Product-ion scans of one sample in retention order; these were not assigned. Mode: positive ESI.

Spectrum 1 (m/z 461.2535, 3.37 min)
m/e,RA
131.071,0.045
132.974,0.051
233.036,0.137
233.076,1.000
233.112,0.056
234.084,0.126
249.147,0.317
250.083,0.058
251.160,0.365
252.122,0.053
252.165,0.065
267.164,0.062
323.226,0.053
331.123,0.048

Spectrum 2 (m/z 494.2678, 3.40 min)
m/e,RA
178.110,0.384
215.021,0.554
233.066,0.395
234.060,0.384
249.140,1.000
265.093,0.373
265.140,0.582
267.161,0.520
268.161,0.390
283.118,0.441
283.146,0.435
292.100,0.407
297.052,0.463
338.075,0.446

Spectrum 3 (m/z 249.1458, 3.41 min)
m/e,RA
109.097,0.022
110.030,0.023
145.089,0.019
160.986,0.021
170.053,0.032
220.106,0.023
227.092,0.030
231.057,0.019
231.132,0.034
232.060,0.021
233.008,0.026
240.175,0.028
247.089,0.016
249.145,1.000

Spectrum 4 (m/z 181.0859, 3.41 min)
m/e,RA
100.087,0.080
105.033,1.000
106.016,0.100
106.042,0.073
123.040,0.499
139.103,0.067
159.944,0.125
159.965,0.113
163.076,0.374
164.081,0.153
176.982,0.090
181.084,0.767

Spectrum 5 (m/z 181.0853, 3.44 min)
m/e,RA
85.093,0.140
93.068,0.157
97.087,0.152
105.033,1.000
123.050,0.331
125.055,0.137
163.046,0.145
163.074,0.228
165.043,0.157

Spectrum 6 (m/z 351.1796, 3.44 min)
m/e,RA
120.983,0.075
167.137,0.069
197.074,0.075
217.087,0.059
235.089,0.104
255.122,0.060
283.041,0.069
305.179,0.070
309.110,0.062
315.184,0.066
333.196,0.094
349.152,0.090
349.200,0.199
351.185,1.000

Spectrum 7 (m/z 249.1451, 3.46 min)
m/e,RA
101.056,0.011
129.053,0.051
153.096,0.010
173.077,0.017
207.082,0.012
207.228,0.011
209.117,0.020
217.993,0.007
220.080,0.012
230.087,0.012
231.165,0.010
237.055,0.017
246.204,0.008
249.145,1.000

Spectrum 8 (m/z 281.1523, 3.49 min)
m/e,RA
107.050,1.000
107.085,0.141
133.067,0.604
147.079,0.139
161.069,0.164
161.097,0.192
161.104,0.231
177.114,0.213
181.054,0.149
187.088,0.233
187.116,0.174
197.009,0.161
235.095,0.164
263.136,0.176

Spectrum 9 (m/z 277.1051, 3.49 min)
m/e,RA
99.039,0.645
100.905,0.868
107.053,0.842
119.085,0.776
149.096,1.000
173.051,0.711
211.104,0.724
218.168,0.881
233.134,0.881
241.149,0.645
243.061,0.645
257.073,0.737
263.074,0.684
275.129,0.921

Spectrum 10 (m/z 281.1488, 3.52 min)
m/e,RA
105.033,0.606
121.092,0.408
134.068,0.500
151.071,0.507
207.092,0.465
209.048,0.486
209.122,0.507
227.093,0.444
262.115,0.465
262.140,0.831
263.084,0.521
265.216,0.676
277.096,0.641
279.153,1.000

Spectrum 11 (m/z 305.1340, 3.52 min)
m/e,RA
81.076,0.790
105.025,0.619
149.016,0.695
151.151,0.515
160.988,0.495
170.173,0.572
172.045,0.505
180.948,0.476
190.049,0.543
253.093,0.476
259.036,0.600
274.145,1.000
285.062,0.486
303.178,0.476

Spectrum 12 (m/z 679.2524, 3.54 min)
m/e,RA
181.039,0.034
335.175,0.053
337.106,0.567
338.106,0.087
351.210,0.042
365.045,0.067
365.077,0.084
365.137,1.000
365.198,0.038
366.139,0.157
367.114,0.058
367.185,0.041
367.215,0.054
417.172,0.033

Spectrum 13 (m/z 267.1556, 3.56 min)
m/e,RA
101.059,0.058
123.041,0.085
149.068,0.075
151.066,0.106
169.050,0.185
169.082,0.071
170.057,0.202
177.094,0.082
219.105,0.076
223.145,0.061
243.100,0.066
249.146,0.128
262.046,0.094
267.155,1.000

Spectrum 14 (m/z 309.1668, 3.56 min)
m/e,RA
151.061,0.120
163.055,0.147
225.071,0.114
225.110,0.114
226.995,0.133
243.089,0.131
245.039,0.169
245.189,0.110
261.083,0.124
265.159,0.141
286.067,0.124
293.176,0.141
307.197,0.149
309.163,1.000

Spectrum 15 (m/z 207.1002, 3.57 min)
m/e,RA
105.035,0.269
119.087,0.185
127.086,0.178
133.095,0.155
149.053,0.131
151.108,0.189
161.082,0.168
165.043,0.178
165.137,0.199
172.956,0.148
195.035,0.192
197.069,0.232
203.095,0.185
207.104,1.000

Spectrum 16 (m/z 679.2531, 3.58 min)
m/e,RA
93.060,0.026
224.094,0.027
277.157,0.035
335.186,0.041
337.104,0.574
337.206,0.050
338.009,0.026
338.108,0.093
363.143,0.028
363.178,0.038
365.132,1.000
365.236,0.037
366.136,0.274
367.173,0.033

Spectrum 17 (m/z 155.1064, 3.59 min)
m/e,RA
95.048,0.218
95.084,0.179
97.061,0.110
97.985,0.187
105.034,0.120
109.056,0.127
109.102,0.242
119.077,0.191
120.082,0.084
131.974,0.115
137.093,0.254
137.129,0.091
155.110,1.000

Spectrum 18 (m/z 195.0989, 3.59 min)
m/e,RA
101.058,0.115
136.075,0.032
177.097,0.109
177.133,0.085
177.157,0.103
190.982,0.109
191.058,0.085
195.098,1.000

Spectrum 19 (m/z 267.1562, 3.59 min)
m/e,RA
85.025,0.057
85.102,0.056
103.031,0.051
107.085,0.064
119.070,0.070
119.083,0.063
151.082,0.053
187.069,0.053
199.086,0.047
203.060,0.061
210.087,0.051
219.103,0.059
249.142,0.070
267.156,1.000

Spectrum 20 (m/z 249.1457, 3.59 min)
m/e,RA
76.045,0.054
104.103,0.054
105.032,0.063
112.998,0.034
121.102,0.043
136.114,0.036
152.078,0.049
191.029,0.047
207.064,0.035
207.131,0.047
215.017,0.042
230.158,0.061
247.059,0.063
249.143,1.000

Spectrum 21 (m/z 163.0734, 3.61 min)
m/e,RA
89.061,0.079
105.023,0.248
105.036,0.196
137.060,0.057
163.070,1.000

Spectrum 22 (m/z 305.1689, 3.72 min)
m/e,RA
99.040,0.291
132.107,0.446
137.102,0.392
165.069,0.311
180.079,0.635
182.972,0.487
185.087,0.291
264.079,0.378
265.144,1.000
269.172,0.426
270.186,0.412
283.022,0.324
287.188,0.331
289.120,0.372

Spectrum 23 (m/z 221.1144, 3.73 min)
m/e,RA
91.056,0.254
125.092,0.217
163.124,0.202
181.128,0.118
205.113,0.232
207.024,0.213
221.113,1.000

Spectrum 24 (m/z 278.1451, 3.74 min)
m/e,RA
95.088,0.251
109.063,0.202
135.117,0.373
139.114,0.205
155.097,0.848
185.044,0.304
197.003,0.202
211.042,0.209
211.172,0.259
233.075,0.232
247.082,1.000
261.169,0.502
265.095,0.255
278.149,0.228

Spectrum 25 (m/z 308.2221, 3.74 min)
m/e,RA
175.109,0.586
175.143,0.654
191.148,0.634
193.110,0.538
209.150,0.490
211.099,0.615
221.109,0.760
223.123,0.750
245.180,0.673
260.089,0.500
265.139,0.500
274.163,0.510
290.207,1.000
292.195,0.548

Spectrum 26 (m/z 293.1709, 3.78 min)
m/e,RA
95.049,0.216
150.068,0.164
169.101,0.204
171.112,0.167
178.998,0.170
189.123,0.302
197.121,0.170
212.174,0.172
231.142,0.187
251.101,0.161
271.096,0.198
277.213,0.239
291.165,0.210
293.171,1.000

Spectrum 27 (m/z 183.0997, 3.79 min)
m/e,RA
97.061,0.159
99.071,0.225
106.039,0.250
113.969,0.181
131.972,0.192
136.082,0.199
147.082,0.221
159.960,0.279
161.100,0.141
166.091,0.127
167.093,0.181
177.981,0.210
179.953,0.174
183.099,1.000

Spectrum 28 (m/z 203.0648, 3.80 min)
m/e,RA
179.002,0.343
186.064,0.232
203.062,1.000

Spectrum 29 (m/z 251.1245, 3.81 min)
m/e,RA
97.096,0.141
107.054,0.157
107.077,0.134
125.099,0.136
138.144,0.139
150.090,0.162
153.020,0.127
169.086,0.143
170.025,0.136
178.083,0.143
195.026,0.169
218.069,0.169
233.160,0.139
251.124,1.000

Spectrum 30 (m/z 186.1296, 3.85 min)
m/e,RA
93.038,0.120
93.067,0.202
107.088,0.148
127.097,0.296
144.968,0.140
145.105,0.142
159.077,0.160
162.988,0.120
163.092,0.148
163.115,1.000
167.143,0.128
169.087,0.191
181.130,0.137
181.979,0.160

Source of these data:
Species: Homo sapiens
Acquired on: maXis
Treatment: decomposition of donor body outdoors
Clinical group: deceased
Method: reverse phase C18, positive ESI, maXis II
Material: skin swab
Extract: 80% methanol
Title: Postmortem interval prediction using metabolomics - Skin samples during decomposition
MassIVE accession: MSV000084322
